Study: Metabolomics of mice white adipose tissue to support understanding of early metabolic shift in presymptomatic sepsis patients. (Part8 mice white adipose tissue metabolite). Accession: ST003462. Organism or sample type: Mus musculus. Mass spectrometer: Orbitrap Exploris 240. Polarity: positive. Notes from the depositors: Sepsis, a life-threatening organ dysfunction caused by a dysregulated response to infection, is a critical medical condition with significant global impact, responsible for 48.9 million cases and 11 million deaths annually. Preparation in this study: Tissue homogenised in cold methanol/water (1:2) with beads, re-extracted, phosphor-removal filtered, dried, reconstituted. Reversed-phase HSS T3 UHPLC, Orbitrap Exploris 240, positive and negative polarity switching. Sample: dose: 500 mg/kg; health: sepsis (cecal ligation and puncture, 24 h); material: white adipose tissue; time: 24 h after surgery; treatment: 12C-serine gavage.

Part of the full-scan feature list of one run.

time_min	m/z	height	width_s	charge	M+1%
9.09	394.316	1.5e5	3	-	-
9.09	356.248	1.4e5	3	-	-
9.09	784.586	1.3e5	11	-	-
9.09	97.065	1.1e5	22	-	-
9.09	223.169	1.0e5	19	-	-
9.09	564.359	9.4e4	8	-	-
9.09	327.078	9.2e4	11	-	-
9.09	244.191	9.2e4	16	-	-
9.10	659.983	1.7e5	14	-	-
9.10	709.134	1.5e5	7	-	-
9.10	689.492	1.4e5	7	-	-
9.10	557.348	1.0e5	12	-	-
9.10	199.126	8.6e4	7	-	-
9.12	297.082	5.5e5	4	-	-
9.12	592.128	2.8e5	3	-	-
9.12	299.062	1.6e5	3	-	-
9.12	115.039	1.5e5	10	-	-
9.12	253.143	1.3e5	11	-	-
9.12	313.329	8.7e4	15	-	-
9.13	543.340	1.0e5	9	-	-
9.14	345.309	2.1e5	3	-	-
9.14	344.303	1.4e5	3	-	-
9.14	381.330	1.3e5	3	-	-
9.14	678.338	1.1e5	9	-	-
9.14	413.266	1.0e5	9	-	-
9.14	376.297	9.1e4	5	-	-
9.14	236.072	8.5e4	9	-	-
9.14	89.085	7.7e4	5	-	-
9.14	704.516	7.0e4	3	-	-
9.15	660.486	1.4e5	16	-	-
9.15	600.698	7.4e4	3	-	-
9.15	98.079	6.8e4	6	-	-
9.16	361.327	1.3e5	7	-	-
9.16	86.060	8.4e4	4	-	-
9.16	193.122	8.1e4	3	-	-
9.17	87.077	2.1e5	11	-	-
9.17	616.463	1.2e5	6	-	-
9.17	264.253	1.0e5	6	-	-
9.17	129.055	9.7e4	6	-	-
9.18	467.205	3.3e5	3	-	-
